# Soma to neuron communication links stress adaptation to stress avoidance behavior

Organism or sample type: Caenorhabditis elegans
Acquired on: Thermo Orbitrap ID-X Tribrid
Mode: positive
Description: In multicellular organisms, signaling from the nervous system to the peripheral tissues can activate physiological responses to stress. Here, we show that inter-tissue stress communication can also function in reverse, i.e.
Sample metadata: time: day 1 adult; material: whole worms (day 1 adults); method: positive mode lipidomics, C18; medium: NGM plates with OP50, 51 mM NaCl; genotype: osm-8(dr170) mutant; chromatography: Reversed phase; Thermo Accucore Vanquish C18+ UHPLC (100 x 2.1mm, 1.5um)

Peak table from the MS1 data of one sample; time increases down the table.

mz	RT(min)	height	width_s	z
600.5560	17.00	1.0e6	6	-
643.5271	17.00	5.7e5	9	1
666.6031	17.00	3.9e5	8	1
780.5875	17.00	3.1e5	8	1
824.6161	17.00	3.0e5	8	1
844.6441	17.00	1.8e5	6	-
294.1910	17.00	1.7e5	157	-
329.1569	17.00	1.2e5	163	-
775.6319	17.03	4.8e5	8	1
612.5560	17.03	3.3e5	9	1
339.2891	17.03	1.6e5	9	-
617.5112	17.03	1.6e5	9	1
450.4305	17.05	3.2e5	6	-
728.5820	17.05	1.9e5	9	-
800.6165	17.05	1.6e5	11	1
997.7427	17.05	1.3e5	9	-
662.5717	17.10	6.0e5	8	1
796.5824	17.13	3.4e5	8	1
748.5856	17.13	1.8e5	6	-
808.6236	17.13	1.6e5	6	-
336.2380	17.13	1.0e5	195	-
836.6582	17.15	3.1e5	8	-
886.6895	17.15	1.2e5	12	1
859.7346	17.15	1.2e5	6	-
417.2594	17.15	9.8e4	231	-
576.5712	17.18	3.6e5	6	-
812.6163	17.18	3.3e5	8	-
766.5715	17.18	2.5e5	8	-
789.6839	17.18	2.3e5	8	1
616.5642	17.18	1.5e5	6	-
424.2540	17.18	1.5e5	93	-
1398.1862	17.18	1.3e5	6	-
1248.1780	17.20	8.2e5	6	1
711.6972	17.20	7.7e5	6	1
682.6454	17.20	6.1e5	8	1
1270.1599	17.20	4.2e5	8	1
842.6629	17.20	3.9e5	11	1
725.7129	17.20	2.6e5	8	1
804.6475	17.20	2.4e5	9	1
1369.1793	17.20	2.2e5	6	-
697.6824	17.20	1.1e5	6	-
686.5927	17.23	8.5e5	14	1
783.6818	17.23	6.4e5	6	1
812.7337	17.23	5.4e5	6	1
768.6708	17.23	3.8e5	6	-
651.5557	17.23	3.2e5	8	-
664.5873	17.23	1.7e5	8	-
712.6089	17.23	1.4e5	6	-
714.6242	17.25	4.1e5	9	1
691.5482	17.25	3.6e5	9	1
669.5665	17.25	3.2e5	9	1
676.5872	17.25	2.9e5	6	1
788.6526	17.25	2.3e5	8	1
824.6164	17.28	1.9e5	6	-
846.7020	17.31	3.2e5	6	1
712.6447	17.33	9.1e5	8	1
719.6158	17.33	8.6e5	6	1
784.7387	17.33	8.2e5	6	1
753.6711	17.33	2.9e5	6	-
798.7542	17.33	2.7e5	8	-
770.7230	17.33	1.4e5	9	-
770.6053	17.36	1.9e5	8	1
913.7393	17.36	1.5e5	8	-
834.7121	17.36	1.2e5	20	-
796.6652	17.38	9.4e5	8	1
859.7339	17.38	6.3e5	8	1
437.3454	17.38	5.2e5	312	-
768.5876	17.41	3.1e5	9	-
742.5981	17.41	3.0e5	6	-
766.5713	17.41	2.5e5	9	1
626.5717	17.41	2.3e5	9	1
539.5396	17.43	4.2e5	6	-
853.6763	17.43	1.5e5	8	1
822.5979	17.46	1.3e5	6	-
762.6006	17.48	2.3e5	8	-
846.7022	17.51	7.9e5	6	1
638.5717	17.51	5.1e5	9	1
759.6371	17.51	3.4e5	8	1
643.5270	17.51	2.4e5	9	1
868.6828	17.51	1.8e5	6	1
666.6032	17.51	1.0e5	6	-
686.5927	17.53	6.5e5	8	1
772.6210	17.53	4.3e5	9	1
669.5663	17.53	2.6e5	6	1
691.5481	17.53	2.3e5	8	-
769.5871	17.56	8.0e5	8	1
714.6245	17.56	2.5e5	8	1
885.7028	17.56	1.0e5	8	-
638.6081	17.58	8.8e5	8	1
768.5873	17.58	8.2e5	8	-
666.5666	17.58	3.1e5	11	1
620.5972	17.58	3.1e5	6	-
694.5981	17.58	1.8e5	6	-
718.5976	17.58	9.6e4	15	-
830.6630	17.61	5.9e5	8	1
832.2403	17.61	5.7e5	6	1
873.2664	17.61	1.9e5	6	-
664.5872	17.61	1.5e5	8	-
841.6870	17.64	5.7e5	6	1
870.7388	17.64	4.4e5	6	-
596.5973	17.64	2.2e5	6	-
806.6201	17.64	1.7e5	6	-
670.6342	17.66	9.0e5	6	1
816.7037	17.66	1.9e5	6	-
728.6397	17.69	8.4e5	6	1
756.6707	17.69	8.1e5	6	1
769.6659	17.69	3.3e5	6	-
626.6079	17.69	2.4e5	8	-
733.5942	17.69	2.3e5	9	1
798.7178	17.69	2.2e5	6	-
826.6316	17.71	3.4e5	8	1
850.6733	17.71	2.9e5	8	-
780.5876	17.71	1.9e5	6	-
666.6506	17.76	7.8e5	6	1
695.7020	17.76	5.6e5	6	1
653.6553	17.76	4.5e5	6	1
803.6996	17.76	3.4e5	9	1
709.7179	17.76	2.5e5	6	-
725.7129	17.76	2.1e5	8	-
683.6656	17.79	3.6e5	8	1
657.5426	17.81	3.5e5	8	1
680.6184	17.81	2.3e5	8	1
692.6159	17.86	5.7e5	6	1
715.6920	17.86	2.7e5	6	-
640.6238	17.89	7.8e5	6	1
611.5718	17.89	7.7e5	6	1
575.5008	17.89	5.4e5	6	-
815.6998	17.89	3.7e5	9	1
850.6737	17.89	3.6e5	8	1
877.7361	17.89	2.9e5	8	1
860.6760	17.89	2.5e5	5	-
810.6806	17.89	1.8e5	8	-
680.5821	17.91	4.4e5	8	1
708.6135	17.91	2.6e5	8	1
810.5981	17.91	2.5e5	8	1
782.6030	17.91	1.3e5	9	1
413.2661	17.97	5.9e5	304	-
844.6785	17.97	2.8e5	9	1
867.6919	17.97	2.0e5	8	1
814.6318	17.97	1.5e5	8	-
818.6628	17.97	1.1e5	8	-
860.7178	17.99	8.8e5	8	1
593.5977	17.99	3.1e5	6	-
638.6558	17.99	1.4e5	8	-
421.2544	17.99	1.2e5	166	-
882.6997	18.02	2.0e5	6	-
786.6393	18.07	1.2e5	12	-
674.6054	18.09	1.0e6	6	1
706.5977	18.09	4.2e5	6	1
734.6289	18.09	2.3e5	6	-
568.5661	18.12	3.5e5	8	1
640.5873	18.14	8.2e5	8	1
749.5475	18.14	5.7e5	6	-
645.5426	18.14	2.9e5	6	1
756.6130	18.14	2.1e5	6	-
814.6709	18.14	1.1e5	9	-
798.7178	18.17	9.3e5	5	-
684.6497	18.17	5.7e5	6	-
632.5950	18.17	2.1e5	6	-
668.6191	18.17	1.4e5	6	-
842.7074	18.19	7.4e5	8	1
668.5821	18.19	6.1e5	6	1
600.5559	18.19	3.0e5	6	-
824.6138	18.19	2.4e5	6	-
694.5979	18.22	2.4e5	6	-
830.7187	18.22	2.3e5	8	-
614.5720	18.22	1.4e5	8	-
462.3060	18.24	5.3e5	14	1
404.2641	18.24	4.7e5	208	1
388.2693	18.24	4.0e5	117	1
392.2643	18.24	3.9e5	175	1
418.2798	18.24	3.9e5	11	1
374.2536	18.24	3.4e5	47	-
376.2693	18.24	3.4e5	9	-
450.3059	18.24	3.1e5	26	-
360.2380	18.24	3.1e5	149	-
446.3111	18.24	3.0e5	108	1
506.3321	18.24	3.0e5	15	-
402.2848	18.24	2.8e5	85	-
390.2849	18.24	2.5e5	14	-
422.2747	18.24	2.5e5	189	-
520.3476	18.24	2.4e5	12	-
436.2903	18.24	2.0e5	9	-
444.2954	18.24	2.0e5	58	-
416.3005	18.24	2.0e5	113	-
420.2955	18.24	1.9e5	11	-
518.3321	18.24	1.8e5	17	-
562.3581	18.24	1.5e5	17	-
560.3429	18.24	1.5e5	12	-
360.2744	18.24	1.4e5	12	-
410.2747	18.24	1.4e5	43	-
416.3369	18.24	1.3e5	8	-
404.3004	18.24	1.3e5	12	-
548.3426	18.24	1.2e5	26	-
576.3739	18.24	1.2e5	15	-
346.2587	18.24	1.1e5	18	-
294.2063	18.24	1.1e5	40	-
384.2744	18.24	9.9e4	41	-
353.1570	18.24	9.8e4	35	-
472.3631	18.24	9.8e4	24	-
